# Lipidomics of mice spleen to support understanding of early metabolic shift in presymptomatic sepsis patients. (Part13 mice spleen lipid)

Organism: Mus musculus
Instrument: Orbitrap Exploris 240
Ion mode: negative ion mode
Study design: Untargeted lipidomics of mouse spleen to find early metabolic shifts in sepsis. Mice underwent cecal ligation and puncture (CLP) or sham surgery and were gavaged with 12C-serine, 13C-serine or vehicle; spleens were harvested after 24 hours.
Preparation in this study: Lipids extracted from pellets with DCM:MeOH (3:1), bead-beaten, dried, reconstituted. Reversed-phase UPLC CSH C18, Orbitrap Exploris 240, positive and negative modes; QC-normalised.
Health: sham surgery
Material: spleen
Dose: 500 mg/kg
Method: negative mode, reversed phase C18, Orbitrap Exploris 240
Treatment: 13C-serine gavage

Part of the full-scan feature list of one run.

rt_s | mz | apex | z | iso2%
575 | 1004.133 | 3.5e5 | 1 | -
575 | 1046.015 | 3.4e5 | 1 | -
575 | 1066.073 | 3.0e5 | - | -
575 | 1072.108 | 3.0e5 | 1 | -
575 | 1071.110 | 2.6e5 | - | -
575 | 968.109 | 2.3e5 | 1 | -
576 | 750.543 | 8.9e5 | 1 | -
576 | 760.528 | 2.7e5 | 1 | 22
576 | 596.101 | 2.1e5 | - | -
576 | 827.628 | 1.6e5 | - | -
577 | 352.853 | 1.0e6 | - | -
577 | 239.949 | 6.3e5 | - | -
577 | 1080.142 | 5.7e5 | 1 | 91
577 | 225.897 | 5.2e5 | - | -
577 | 231.932 | 4.0e5 | - | -
577 | 205.988 | 3.1e5 | - | -
577 | 1070.111 | 2.8e5 | - | -
577 | 1074.105 | 1.8e5 | 1 | -
577 | 241.946 | 1.8e5 | - | -
578 | 802.127 | 3.6e5 | - | -
578 | 774.544 | 5.8e5 | 1 | -
578 | 1095.219 | 3.1e5 | 1 | 89
578 | 1019.200 | 2.0e5 | 1 | -
578 | 1017.202 | 1.7e5 | 1 | -
579 | 595.100 | 3.6e5 | - | -
580 | 801.126 | 3.9e5 | - | -
580 | 981.225 | 3.4e5 | 1 | 84
582 | 599.500 | 8.9e5 | 1 | 13
582 | 661.369 | 6.0e5 | 1 | 64
582 | 652.473 | 2.3e5 | 1 | -
582 | 492.109 | 1.7e5 | 1 | -
583 | 572.481 | 1.3e6 | 1 | 35
583 | 681.427 | 2.8e5 | 1 | -
583 | 834.526 | 1.5e5 | - | -
584 | 671.398 | 5.1e5 | 1 | 41
584 | 502.138 | 2.4e5 | - | -
584 | 743.138 | 4.0e5 | 1 | 57
584 | 512.166 | 1.8e5 | - | -
585 | 1085.128 | 1.4e6 | 1 | 103
585 | 1014.090 | 6.3e5 | 1 | 56
585 | 1013.089 | 5.8e5 | - | -
585 | 926.514 | 1.8e5 | 1 | -
585 | 1052.535 | 2.9e5 | - | -
585 | 878.215 | 2.1e5 | 1 | 42
586 | 922.578 | 1.1e6 | 1 | 19
586 | 990.565 | 2.5e5 | 1 | 28
586 | 877.213 | 2.3e5 | - | -
586 | 988.484 | 2.0e5 | 1 | -
586 | 967.189 | 1.8e5 | - | -
586 | 789.144 | 1.6e5 | 1 | -
586 | 776.554 | 1.6e5 | 1 | -
587 | 984.549 | 6.3e5 | 1 | 16
587 | 858.526 | 6.2e5 | 1 | 18
587 | 461.116 | 5.4e5 | 1 | 23
587 | 593.122 | 4.5e5 | 1 | 24
587 | 844.562 | 3.6e5 | 1 | -
587 | 297.047 | 2.7e5 | 1 | -
587 | 1050.150 | 2.3e5 | 1 | 74
587 | 507.121 | 1.9e5 | 1 | 34
587 | 871.581 | 1.8e5 | - | -
587 | 504.135 | 1.8e5 | - | -
587 | 906.555 | 1.6e5 | 1 | -
587 | 1114.507 | 1.5e5 | 1 | -
587 | 995.074 | 4.2e5 | - | -
588 | 920.497 | 3.7e5 | 1 | 21
589 | 997.076 | 3.6e5 | 1 | 58
589 | 1053.539 | 1.8e5 | - | -
590 | 992.073 | 5.8e5 | 1 | 84
591 | 963.119 | 1.1e6 | 1 | 78
591 | 984.042 | 6.4e5 | 1 | -
591 | 1056.043 | 6.1e5 | 1 | 104
591 | 977.151 | 4.2e5 | 1 | 70
591 | 987.044 | 2.9e5 | - | -
591 | 898.578 | 2.9e5 | 1 | 17
591 | 960.548 | 1.7e5 | 1 | -
591 | 1108.024 | 1.7e5 | 1 | 44
592 | 1037.119 | 7.5e5 | 1 | 81
592 | 988.045 | 3.4e5 | - | -
592 | 1071.096 | 1.7e5 | - | -
593 | 1028.160 | 3.9e5 | 1 | 28
593 | 1052.009 | 2.0e5 | 1 | -
593 | 816.555 | 1.8e5 | 1 | -
594 | 880.606 | 1.0e6 | 1 | 16
594 | 982.044 | 6.2e5 | 1 | -
594 | 986.043 | 4.3e5 | - | -
594 | 989.046 | 2.0e5 | 1 | -
594 | 1035.984 | 1.5e5 | 1 | -
595 | 1048.012 | 1.1e6 | 1 | 57
595 | 1046.014 | 8.2e5 | 1 | -
595 | 1071.166 | 7.8e5 | 1 | 96
595 | 966.111 | 5.2e5 | 1 | -
595 | 690.508 | 3.1e5 | 1 | 13
595 | 1037.982 | 2.5e5 | 1 | 74
595 | 1139.154 | 3.0e5 | 1 | 95
595 | 947.178 | 2.4e5 | 1 | -
595 | 1088.158 | 1.9e5 | 1 | 98
596 | 261.892 | 2.5e5 | - | -
597 | 736.528 | 2.8e5 | 1 | 14
598 | 968.103 | 3.9e5 | 1 | 47
598 | 976.132 | 2.3e5 | - | -
